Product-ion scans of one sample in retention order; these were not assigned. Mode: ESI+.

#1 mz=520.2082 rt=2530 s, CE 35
m/z 452.9553 (I=44) m/z 472.1314 (I=64) m/z 474.9872 (I=12) m/z 483.2264 (I=7) m/z 503.3993 (I=100)

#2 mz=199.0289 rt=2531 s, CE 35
m/z 66.9045 (I=2) m/z 68.9209 (I=14) m/z 73.8801 (I=7) m/z 92.9014 (I=13) m/z 94.9254 (I=9) m/z 97.0299 (I=58) m/z 98.9076 (I=10) m/z 100.0116 (I=11) m/z 105.1120 (I=5) m/z 107.1310 (I=51)
m/z 108.1159 (I=5) m/z 111.0496 (I=26) m/z 123.0729 (I=5) m/z 129.0200 (I=17) m/z 135.0050 (I=13) m/z 155.9386 (I=4) m/z 157.9120 (I=86) m/z 163.1912 (I=15) m/z 171.2168 (I=3) m/z 181.0054 (I=100)

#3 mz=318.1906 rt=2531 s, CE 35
m/z 135.9524 (I=17) m/z 169.0575 (I=12) m/z 199.1545 (I=19) m/z 251.0043 (I=8) m/z 257.0467 (I=10) m/z 259.2820 (I=70) m/z 269.1122 (I=25) m/z 271.9711 (I=52) m/z 273.8658 (I=32) m/z 276.8429 (I=14)
m/z 283.1413 (I=11) m/z 287.0429 (I=100) m/z 289.6921 (I=33) m/z 300.0360 (I=73) m/z 301.1952 (I=32)

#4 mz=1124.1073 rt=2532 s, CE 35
m/z 891.2100 (I=39) m/z 1003.5134 (I=19) m/z 1006.1475 (I=47) m/z 1049.4548 (I=100)

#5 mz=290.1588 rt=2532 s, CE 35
m/z 122.0579 (I=2) m/z 150.9640 (I=2) m/z 169.0265 (I=3) m/z 218.9747 (I=1) m/z 226.9417 (I=30) m/z 234.2299 (I=1) m/z 237.1673 (I=2) m/z 244.9706 (I=8) m/z 246.1741 (I=3) m/z 253.8140 (I=3)
m/z 254.8022 (I=3) m/z 258.9609 (I=7) m/z 272.3295 (I=31) m/z 273.1525 (I=100)

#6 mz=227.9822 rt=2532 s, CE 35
m/z 107.0746 (I=3) m/z 169.1487 (I=2) m/z 175.1191 (I=6) m/z 185.1568 (I=5) m/z 186.9293 (I=100) m/z 210.1481 (I=2) m/z 212.8138 (I=7)

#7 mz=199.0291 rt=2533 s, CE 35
m/z 68.9508 (I=3) m/z 71.0193 (I=4) m/z 78.9533 (I=4) m/z 79.9868 (I=5) m/z 80.9772 (I=23) m/z 84.1098 (I=8) m/z 85.9916 (I=11) m/z 92.8916 (I=21) m/z 95.9365 (I=9) m/z 97.0193 (I=20)
m/z 97.8810 (I=13) m/z 100.0047 (I=5) m/z 101.0359 (I=4) m/z 107.1400 (I=31) m/z 107.8813 (I=20) m/z 111.0738 (I=18) m/z 113.9739 (I=2) m/z 115.0132 (I=4) m/z 120.9774 (I=37) m/z 135.0845 (I=10)
m/z 141.0264 (I=13) m/z 142.0264 (I=4) m/z 153.1500 (I=4) m/z 156.0378 (I=2) m/z 158.0098 (I=100) m/z 163.1009 (I=36) m/z 169.1131 (I=5) m/z 181.0422 (I=49)

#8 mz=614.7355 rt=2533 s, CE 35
m/z 445.9949 (I=42) m/z 513.0513 (I=14) m/z 599.2273 (I=100)

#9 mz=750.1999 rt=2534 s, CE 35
m/z 244.6637 (I=82) m/z 251.2061 (I=68) m/z 389.8181 (I=47) m/z 731.9318 (I=100)

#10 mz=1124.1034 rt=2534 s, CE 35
m/z 971.7408 (I=100) m/z 1065.3667 (I=73) m/z 1092.6516 (I=33)

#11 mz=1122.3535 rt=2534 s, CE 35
m/z 362.1978 (I=16) m/z 654.9215 (I=7) m/z 679.1506 (I=6) m/z 720.7814 (I=2) m/z 758.7747 (I=4) m/z 766.4837 (I=11) m/z 778.2072 (I=17) m/z 779.7435 (I=5) m/z 790.0255 (I=3) m/z 858.1810 (I=11)
m/z 869.9218 (I=2) m/z 877.9830 (I=21) m/z 879.0189 (I=6) m/z 966.6665 (I=3) m/z 969.7815 (I=7) m/z 990.1692 (I=100) m/z 991.2283 (I=14) m/z 1003.0593 (I=6) m/z 1104.1779 (I=6) m/z 1118.3782 (I=16)

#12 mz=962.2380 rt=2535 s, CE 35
m/z 541.2170 (I=5) m/z 791.0328 (I=100) m/z 890.0516 (I=18) m/z 904.1830 (I=16) m/z 909.0864 (I=22) m/z 931.3049 (I=38) m/z 944.4893 (I=23) m/z 945.9836 (I=79)

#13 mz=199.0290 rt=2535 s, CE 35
m/z 78.8743 (I=11) m/z 100.8357 (I=15) m/z 114.0386 (I=13) m/z 164.2514 (I=20) m/z 181.1154 (I=100)

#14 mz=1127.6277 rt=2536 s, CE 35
m/z 1027.7356 (I=100)

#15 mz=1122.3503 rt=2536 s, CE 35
m/z 766.0776 (I=53) m/z 766.9886 (I=20) m/z 878.1013 (I=37) m/z 887.6309 (I=41) m/z 889.9426 (I=53) m/z 934.9709 (I=20) m/z 956.8108 (I=100) m/z 989.7010 (I=58)

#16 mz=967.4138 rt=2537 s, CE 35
m/z 367.3224 (I=40) m/z 593.3936 (I=100) m/z 949.3758 (I=41) m/z 958.1591 (I=81)

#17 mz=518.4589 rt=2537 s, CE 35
m/z 289.2376 (I=54) m/z 405.2354 (I=29) m/z 425.3301 (I=60) m/z 428.0746 (I=75) m/z 471.9822 (I=38) m/z 473.1789 (I=51) m/z 476.9869 (I=75) m/z 490.9007 (I=21) m/z 499.8183 (I=98) m/z 500.4252 (I=100)

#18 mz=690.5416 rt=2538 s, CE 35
m/z 482.2145 (I=8) m/z 611.1929 (I=36) m/z 634.8734 (I=20) m/z 642.9333 (I=14) m/z 643.5615 (I=8) m/z 664.4244 (I=9) m/z 672.4338 (I=100) m/z 673.0430 (I=13)

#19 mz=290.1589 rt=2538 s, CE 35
m/z 183.0050 (I=2) m/z 226.0393 (I=10) m/z 226.9573 (I=11) m/z 240.9241 (I=6) m/z 244.8627 (I=11) m/z 254.9409 (I=8) m/z 258.9697 (I=10) m/z 272.0832 (I=25) m/z 272.8802 (I=100)

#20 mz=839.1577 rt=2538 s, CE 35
m/z 244.5529 (I=30) m/z 260.3510 (I=56) m/z 297.4012 (I=24) m/z 694.5004 (I=20) m/z 793.8022 (I=100) m/z 816.4248 (I=36)

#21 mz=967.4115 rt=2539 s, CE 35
m/z 652.5688 (I=29) m/z 895.7549 (I=85) m/z 912.8615 (I=100)

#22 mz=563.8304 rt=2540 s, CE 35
m/z 278.1036 (I=21) m/z 411.9235 (I=8) m/z 484.5543 (I=48) m/z 509.3062 (I=51) m/z 527.3329 (I=58) m/z 529.1135 (I=26) m/z 545.0724 (I=43) m/z 546.3121 (I=38) m/z 547.1729 (I=100)

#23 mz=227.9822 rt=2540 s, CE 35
m/z 99.9127 (I=1) m/z 111.1404 (I=4) m/z 133.1654 (I=3) m/z 135.0802 (I=2) m/z 154.9912 (I=2) m/z 166.0213 (I=1) m/z 169.9436 (I=4) m/z 172.2227 (I=3) m/z 181.1031 (I=2) m/z 186.9172 (I=100)
m/z 191.9557 (I=1) m/z 200.0356 (I=1) m/z 209.2687 (I=8) m/z 210.0566 (I=10) m/z 211.1839 (I=2) m/z 219.1173 (I=5)

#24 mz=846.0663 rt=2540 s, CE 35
m/z 388.4119 (I=44) m/z 716.2568 (I=55) m/z 776.3822 (I=27) m/z 839.8774 (I=100)

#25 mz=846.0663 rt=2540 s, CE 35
m/z 791.6826 (I=30) m/z 831.1614 (I=100)

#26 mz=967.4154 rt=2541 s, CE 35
m/z 424.1451 (I=100) m/z 541.0519 (I=72) m/z 652.8425 (I=80) m/z 691.9636 (I=56) m/z 950.2466 (I=64)

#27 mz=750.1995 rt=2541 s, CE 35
m/z 343.1500 (I=17) m/z 368.3544 (I=29) m/z 474.3932 (I=50) m/z 562.3604 (I=100) m/z 604.8707 (I=52) m/z 716.4986 (I=21) m/z 736.8729 (I=52) m/z 741.0216 (I=33)

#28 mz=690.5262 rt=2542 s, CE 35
m/z 368.3176 (I=30) m/z 483.2456 (I=100) m/z 545.1341 (I=52) m/z 558.2448 (I=63) m/z 560.5450 (I=79) m/z 594.2800 (I=88) m/z 599.8138 (I=56) m/z 601.4860 (I=42) m/z 627.1655 (I=49) m/z 636.6934 (I=35)
m/z 645.1512 (I=43) m/z 648.9096 (I=21) m/z 655.1226 (I=25) m/z 659.7922 (I=39) m/z 673.4124 (I=22)

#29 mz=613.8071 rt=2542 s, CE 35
m/z 166.8472 (I=20) m/z 323.8707 (I=28) m/z 327.0527 (I=5) m/z 437.7482 (I=14) m/z 516.3734 (I=10) m/z 554.1078 (I=12) m/z 567.1558 (I=9) m/z 570.2638 (I=100) m/z 577.3102 (I=44) m/z 582.9134 (I=43)
m/z 593.8054 (I=17) m/z 596.1655 (I=4) m/z 607.1539 (I=11)

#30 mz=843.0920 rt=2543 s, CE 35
m/z 322.0167 (I=40) m/z 380.3542 (I=69) m/z 399.5256 (I=100) m/z 418.5778 (I=29) m/z 734.8176 (I=18)

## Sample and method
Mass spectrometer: LTQ-FT (Thermo Fisher Scientific)
Sample: blank injection
Data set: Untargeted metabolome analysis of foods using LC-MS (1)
